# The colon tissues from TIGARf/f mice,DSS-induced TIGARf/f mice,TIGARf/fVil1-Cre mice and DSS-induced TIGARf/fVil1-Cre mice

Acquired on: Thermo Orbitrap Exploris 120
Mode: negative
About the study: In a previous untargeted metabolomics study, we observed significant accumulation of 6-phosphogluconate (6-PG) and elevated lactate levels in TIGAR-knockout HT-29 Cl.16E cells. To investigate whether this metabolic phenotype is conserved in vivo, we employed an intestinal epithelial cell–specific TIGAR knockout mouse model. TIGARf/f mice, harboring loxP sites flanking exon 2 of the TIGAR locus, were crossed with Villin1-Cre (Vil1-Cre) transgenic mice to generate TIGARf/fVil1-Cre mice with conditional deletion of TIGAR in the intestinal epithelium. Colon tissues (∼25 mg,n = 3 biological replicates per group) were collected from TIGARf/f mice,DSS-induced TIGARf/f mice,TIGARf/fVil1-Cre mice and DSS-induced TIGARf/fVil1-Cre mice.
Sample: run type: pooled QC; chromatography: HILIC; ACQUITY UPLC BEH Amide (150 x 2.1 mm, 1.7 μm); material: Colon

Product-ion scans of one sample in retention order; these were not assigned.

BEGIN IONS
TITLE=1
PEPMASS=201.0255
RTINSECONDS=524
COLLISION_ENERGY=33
59.0139 999
201.0256 559
157.0363 56
END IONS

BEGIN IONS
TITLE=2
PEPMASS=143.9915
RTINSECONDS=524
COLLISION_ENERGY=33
61.9884 999
117.0206 44
END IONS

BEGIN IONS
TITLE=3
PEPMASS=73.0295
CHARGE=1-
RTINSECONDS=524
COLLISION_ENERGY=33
73.0295 999
57.4348 28
55.9599 24
69.5472 23
END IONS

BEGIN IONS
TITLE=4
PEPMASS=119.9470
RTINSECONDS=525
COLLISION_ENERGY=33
93.0207 999
61.9883 391
66.0098 148
119.9469 85
END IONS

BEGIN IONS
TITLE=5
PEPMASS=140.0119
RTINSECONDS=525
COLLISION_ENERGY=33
78.9591 999
59.0139 283
140.0119 237
END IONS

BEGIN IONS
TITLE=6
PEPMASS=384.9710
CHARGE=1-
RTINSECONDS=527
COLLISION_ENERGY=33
202.0788 999
168.9893 833
203.0856 463
201.0717 136
END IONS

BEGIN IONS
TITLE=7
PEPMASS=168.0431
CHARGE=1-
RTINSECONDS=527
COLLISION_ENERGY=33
78.9591 999
168.0433 239
END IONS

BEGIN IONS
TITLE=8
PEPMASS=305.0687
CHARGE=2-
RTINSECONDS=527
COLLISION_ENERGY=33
305.0689 999
143.0464 835
272.0891 808
128.0355 796
74.0249 290
254.0786 267
202.0788 252
99.0565 202
179.0465 192
210.0885 187
338.0483 186
58.0299 124
86.0248 101
203.0860 101
273.0923 96
146.0460 92
175.0176 81
197.0573 81
160.0081 78
97.0410 62
169.0624 61
153.0670 57
100.0042 57
185.0571 56
144.0493 55
105.9969 49
135.0566 49
167.0460 48
87.0565 47
141.0672 46
166.0992 42
59.0140 41
296.5644 40
101.0721 39
296.0642 39
339.0513 37
END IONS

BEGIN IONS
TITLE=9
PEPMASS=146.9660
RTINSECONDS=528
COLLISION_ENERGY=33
61.9884 999
146.9660 122
END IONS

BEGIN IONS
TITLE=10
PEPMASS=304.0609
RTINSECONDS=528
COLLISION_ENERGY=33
202.0788 999
203.0862 519
304.0609 168
128.0356 84
201.0712 80
230.1518 51
END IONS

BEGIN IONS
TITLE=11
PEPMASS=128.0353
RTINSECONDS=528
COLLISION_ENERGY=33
128.0356 999
62.9066 192
86.8722 179
END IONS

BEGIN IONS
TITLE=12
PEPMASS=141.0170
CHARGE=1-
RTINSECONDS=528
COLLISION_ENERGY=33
59.0138 999
141.0170 85
END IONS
